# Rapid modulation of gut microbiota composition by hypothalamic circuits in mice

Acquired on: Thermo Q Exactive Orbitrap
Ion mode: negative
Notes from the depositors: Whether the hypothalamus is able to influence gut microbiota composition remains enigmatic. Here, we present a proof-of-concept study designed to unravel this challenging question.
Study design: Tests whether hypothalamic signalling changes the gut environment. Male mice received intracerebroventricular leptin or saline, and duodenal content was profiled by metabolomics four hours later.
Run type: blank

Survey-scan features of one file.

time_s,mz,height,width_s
801,288.9086,6.5e4,176
801,288.9469,6.2e4,86
801,232.9312,3.2e4,92
801,276.9605,2.4e4,16
804,326.9033,1.8e5,224
804,112.9829,6.8e4,41
804,370.8693,3.9e4,32
804,183.0001,3.5e4,29
804,249.9641,2.1e4,38
807,228.9991,1.1e5,35
807,282.9405,3.4e4,22
810,210.9321,2.0e5,198
810,364.9283,7.5e4,92
810,132.9540,3.7e4,25
810,476.8450,3.3e4,22
810,212.9655,2.8e4,22
814,391.9082,6.5e4,121
814,183.8989,5.3e4,140
814,172.9422,4.5e4,236
814,408.8576,3.5e4,92
814,133.0154,2.5e4,25
817,209.9347,6.3e4,214
817,178.8439,3.2e4,60
817,148.9198,2.9e4,25
817,115.0161,2.6e4,38
820,258.9155,2.3e5,208
820,141.9868,5.0e4,115
820,98.9729,4.7e4,45
820,176.8442,4.4e4,211
820,183.0052,3.7e4,25
823,224.9998,4.5e4,112
823,175.0032,4.2e4,57
823,340.8709,4.0e4,25
823,229.9376,2.3e4,25
823,161.8855,2.0e4,35
826,314.9304,7.6e4,140
826,235.9264,5.6e4,86
826,136.0163,2.5e4,35
830,102.9496,4.4e4,38
830,272.8823,4.2e4,156
830,122.9769,4.0e4,115
830,384.8620,3.1e4,83
830,185.8964,2.9e4,77
833,229.0059,7.3e4,51
833,183.0558,2.1e4,35
836,182.9814,1.0e5,54
836,182.9804,7.9e4,45
836,61.9900,5.0e4,19
836,187.9426,4.0e4,67
836,212.9798,3.4e4,35
836,138.0321,3.0e4,45
836,214.9541,3.0e4,118
836,239.9453,2.6e4,25
836,342.8776,2.5e4,51
839,328.9038,5.0e4,198
839,82.9465,4.2e4,41
839,263.9547,3.2e4,109
842,236.9535,2.4e5,236
842,181.9775,2.4e4,19
845,295.9204,4.8e4,166
849,146.9610,7.3e4,77
849,159.9874,5.8e4,195
849,116.9084,4.3e4,67
849,335.8910,3.6e4,76
855,209.9197,4.4e4,89
855,182.8975,4.2e4,173
855,340.8702,2.8e4,22
858,146.9746,5.1e4,38
858,133.0154,2.1e4,32
858,146.0471,2.1e4,29
861,90.9794,5.3e4,80
861,224.9204,2.9e4,22
865,262.8533,2.7e4,29
868,112.9906,7.7e4,32
868,90.9345,3.1e4,26
868,242.9436,2.5e4,32
871,172.8688,4.4e4,163
874,140.9817,6.0e4,157
874,411.8808,3.5e4,61
874,183.0052,3.4e4,42
874,160.8981,3.2e4,77
877,90.9907,1.1e5,54
877,117.9299,5.0e4,252
877,135.0772,2.6e4,32
881,240.9110,1.1e5,220
881,206.9224,4.8e4,122
881,84.0096,4.4e4,35
881,262.9111,4.3e4,71
881,352.9426,3.8e4,42
881,226.9094,3.6e4,26
884,207.9191,1.3e5,185
884,104.9550,1.2e5,182
884,260.9159,6.4e4,112
884,248.8871,6.1e4,70
884,164.9581,5.2e4,144
884,145.9509,5.1e4,179
884,299.9189,4.9e4,236
884,232.9316,3.5e4,106
884,332.9222,2.7e4,45
887,121.9453,1.9e5,208
887,157.0128,1.6e5,220
887,130.9585,1.0e5,192
887,170.9453,7.3e4,185
887,101.9820,3.2e4,32
887,306.9193,3.0e4,39
887,666.1631,2.6e4,61
890,154.9973,6.2e4,224
890,101.0255,5.7e4,134
890,126.0209,4.1e4,58
890,386.8409,2.5e4,32
894,180.9006,1.1e5,185
894,257.9189,8.9e4,64
894,136.9110,4.6e4,144
894,204.9249,3.6e4,93
894,196.9213,3.6e4,70
894,162.8951,3.6e4,32
894,197.8526,2.7e4,19
897,182.9827,1.2e5,32
897,145.9429,7.7e4,67
897,146.9609,6.1e4,32
897,302.8980,5.3e4,275
897,245.8946,5.1e4,35
897,102.9497,4.4e4,51
900,210.9696,1.5e5,211
900,243.8993,7.5e4,45
900,112.9829,7.0e4,19
900,240.9024,5.4e4,96
900,213.8838,5.1e4,38
900,316.8745,4.8e4,166
900,239.9455,2.7e4,16
903,177.9534,4.2e4,67
903,159.8878,4.1e4,217
903,212.8853,3.5e4,19
903,224.9208,2.7e4,22
906,189.9324,2.1e5,118
906,164.9485,1.2e5,74
906,98.0256,7.7e4,169
906,300.9010,6.6e4,185
906,103.0048,5.0e4,51
906,325.9065,4.3e4,80
906,125.0006,3.4e4,22
906,139.0049,3.1e4,42
909,115.0161,3.1e4,55
909,173.9664,2.3e4,42
913,91.0125,7.6e4,38
913,404.9872,5.8e4,16
913,90.9867,5.7e4,102
916,249.0265,1.9e5,13
916,337.0001,1.7e5,22
916,332.0084,1.2e5,26
916,353.9903,9.2e4,26
916,246.0273,8.9e4,26
916,346.9558,6.1e4,19
916,271.0083,6.1e4,13
916,284.9866,5.2e4,16
916,133.0155,4.4e4,48
916,127.9404,4.2e4,16
916,414.9430,3.7e4,26
916,352.9746,3.4e4,13
919,157.9772,1.8e5,157
919,248.9218,8.6e4,70
919,92.0107,8.1e4,80
919,254.9169,4.9e4,67
922,182.9810,1.1e5,67
925,181.9386,1.2e5,80
925,155.0474,5.4e4,208
925,129.9375,4.1e4,26
925,124.9852,3.9e4,93
925,187.9426,3.3e4,48
929,229.0041,9.2e4,134
929,61.9752,2.1e4,61
935,186.9302,5.5e4,29
938,112.9908,7.3e4,51
938,411.8817,3.9e4,13
938,158.8477,2.8e4,38
938,170.8342,2.8e4,19
942,212.8854,6.8e4,42
942,188.9338,6.3e4,182
942,352.9428,2.8e4,42
942,62.0014,2.1e4,99
945,91.0288,2.0e5,19
945,170.8718,9.3e4,48
945,197.8905,8.7e4,58
945,122.8956,4.4e4,35
945,242.9436,3.8e4,38
945,141.9868,3.8e4,54
945,175.9820,3.7e4,38
945,391.9085,3.3e4,19
945,168.8880,3.3e4,35
948,208.9740,8.3e4,228
948,112.9828,7.8e4,45
948,177.9534,3.3e4,32
948,194.0832,2.3e4,19
951,224.9091,6.7e4,109
951,146.9610,6.6e4,35
951,333.9383,4.7e4,35
951,199.8875,4.0e4,42
951,154.9199,3.4e4,38
951,118.0061,3.2e4,26
951,143.8662,3.0e4,32
951,224.9998,2.9e4,22
954,231.9438,8.2e4,38
954,245.8948,5.8e4,29
954,179.9037,4.0e4,137
954,214.9541,3.3e4,35
957,182.9806,9.8e4,109
957,203.9373,8.6e4,177
957,161.8769,7.9e4,19
957,209.9198,3.9e4,51
957,204.9250,3.2e4,35
957,215.8809,3.1e4,42
957,188.9501,2.6e4,32
961,164.8371,1.2e5,48
961,243.8992,1.2e5,38
961,191.8561,1.2e5,45
961,112.9908,7.7e4,54
961,185.8665,7.3e4,48
961,146.9245,6.5e4,29
961,186.8984,5.4e4,58
961,147.9713,3.0e4,35
961,162.8952,2.6e4,29
964,226.9665,1.0e5,67
964,159.8797,9.2e4,48
964,209.9495,4.7e4,35
964,103.0048,3.7e4,16
964,343.8937,3.6e4,45
964,141.8691,3.6e4,80
964,294.9534,3.5e4,38
964,192.9595,3.3e4,19
970,134.0009,3.0e4,74
973,337.0389,9.9e4,13
973,417.1235,9.4e4,13
973,316.0385,9.0e4,19
973,155.0474,6.2e4,48
973,223.0295,5.7e4,13
973,133.0155,2.8e4,22
977,299.0481,2.3e5,19
977,262.9978,1.6e5,19
977,221.0325,1.5e5,19
977,199.0508,9.6e4,13
977,162.0774,9.6e4,13
977,246.9877,7.0e4,148
977,277.0661,6.8e4,16
977,330.9856,6.2e4,19
977,283.0227,5.8e4,13
977,345.0413,5.4e4,16
977,291.0162,4.3e4,13
977,187.9425,4.3e4,100
977,287.9501,3.8e4,52
977,247.0475,3.7e4,26
977,112.0417,3.0e4,45
977,90.9729,2.7e4,22
977,208.9617,2.5e4,26
980,84.9912,2.5e5,455
980,138.9816,3.1e4,22
983,187.8616,1.8e5,10
983,175.9696,7.4e4,38
983,130.9849,4.6e4,58
983,120.0580,4.5e4,61
983,127.9405,4.2e4,84
986,84.0097,4.4e4,173
986,140.0366,3.1e4,38
986,146.0470,2.5e4,45
989,387.0747,5.6e4,23
989,183.0049,4.2e4,135
993,246.1083,2.5e5,16
993,182.1100,2.2e5,13
993,268.0899,1.8e5,19
993,329.0431,1.1e5,16
993,262.9894,8.8e4,19
993,220.9606,3.4e4,39
993,128.0366,3.1e4,19
993,278.9298,2.9e4,19
993,121.0055,2.7e4,39
996,319.0876,1.6e5,19
996,219.0900,8.6e4,16
996,125.0005,4.2e4,58
996,68.0142,4.1e4,125
996,110.0260,3.2e4,13
996,185.0132,3.1e4,16
996,248.9742,3.0e4,26
996,183.0554,2.1e4,74
999,228.9826,7.9e4,26
999,336.0778,5.8e4,16
999,364.9286,3.3e4,45
999,129.9375,2.9e4,29
999,114.0208,2.7e4,19
999,173.9583,2.6e4,71
1002,229.0061,7.7e4,129
1002,229.9699,2.4e4,29
1006,91.0284,2.4e5,10
1006,182.9979,1.2e5,314
1006,243.9562,4.2e4,55
1006,192.9596,3.3e4,26
1009,241.8992,2.2e5,13
1009,162.8402,1.9e5,16
1009,160.8430,1.8e5,16
1009,157.0128,1.2e5,23
1009,294.9534,3.7e4,42
1009,145.9429,2.7e4,29
1012,90.9112,3.9e4,32
1012,209.9197,3.4e4,13
1012,135.0312,2.9e4,19
1012,212.9798,2.8e4,55
1012,62.0014,1.9e4,29
1015,176.8441,3.6e4,96
1015,122.9769,3.3e4,48
1019,219.9635,6.0e4,45
1019,273.0199,4.4e4,222
1019,91.0973,3.6e4,52
1019,299.9193,3.0e4,23
1022,299.0423,1.7e5,19
1022,182.9827,1.3e5,35
1022,221.1004,9.0e4,16
1022,289.0871,7.3e4,13
1022,367.0304,5.1e4,16
1022,229.9375,4.5e4,19
1022,110.0260,4.2e4,48
1022,232.9315,3.6e4,68
1022,178.8439,3.3e4,61
1022,209.9347,3.1e4,26
1022,139.0049,2.8e4,13
1025,237.9501,2.0e5,81
1025,210.9321,1.2e5,81
1025,286.9118,6.6e4,35
1025,118.0061,3.0e4,39
1025,288.9085,2.7e4,22
1025,172.9423,2.7e4,52
1028,61.9899,5.4e4,39
1028,182.9224,4.9e4,39
1028,187.9351,2.7e4,35
1031,138.8613,5.0e4,142
1031,91.9904,4.5e4,26
1035,91.0171,7.4e4,29
1035,296.9406,5.0e4,48
1035,99.0094,3.8e4,42
1035,257.9188,3.6e4,42
1035,148.9198,3.0e4,23
1035,229.9699,2.8e4,48
1035,194.0828,2.4e4,64
1038,112.9909,7.7e4,29
1038,134.0010,3.0e4,26
1041,181.9386,8.5e4,77
1041,164.9581,5.3e4,261
1041,264.9342,4.0e4,248
1041,196.9476,3.8e4,48
1041,159.8879,3.3e4,55
1041,160.8980,2.9e4,42
1044,117.9299,4.8e4,167
1047,186.9301,3.4e4,48
1047,183.8989,3.2e4,48
1047,161.9689,3.0e4,84
1047,134.0372,2.7e4,23
1047,127.0414,2.7e4,32
1051,326.9033,1.2e5,232
1051,164.9485,7.4e4,145
1051,182.9223,4.1e4,93
1051,666.1631,3.1e4,157
1054,228.9992,1.8e5,45
1054,146.9731,7.4e4,68
1054,102.9496,5.1e4,61
1054,209.9197,4.7e4,32
1054,181.9481,3.7e4,32
1054,237.9575,3.5e4,74
1054,129.9375,3.1e4,29
1057,176.8442,3.8e4,138
1057,288.9466,2.7e4,48
1060,130.9935,8.9e4,74
1060,229.0053,8.8e4,231
1060,214.9540,4.3e4,71
1064,90.9940,1.5e5,19
1064,112.9910,7.2e4,32
1064,146.9609,6.1e4,55
1064,262.9110,2.9e4,74
1067,209.9494,5.5e4,45
1067,180.9245,5.3e4,338
1067,89.0234,3.4e4,39
1070,146.9731,7.5e4,81
1070,263.9548,4.1e4,71
1070,213.8839,4.0e4,39
1070,126.0210,2.9e4,39
1080,248.9218,7.0e4,148
1080,129.0207,5.0e4,356
1080,255.9220,2.9e4,35
1080,328.9036,2.9e4,26
1080,195.9063,2.2e4,32
1083,112.9909,6.6e4,45
1083,157.9718,4.3e4,84
1083,138.9816,2.7e4,19
1086,91.0147,1.8e5,16
1086,90.9951,1.5e5,16
1086,146.9611,7.4e4,55
1086,163.9299,3.3e4,45
1086,164.0477,2.5e4,19
1086,218.8769,2.1e4,35
1089,129.0319,4.3e4,183
1089,182.8976,3.9e4,110
1089,178.8440,3.0e4,64
1093,136.0527,2.6e4,68
1093,232.9327,2.3e4,23
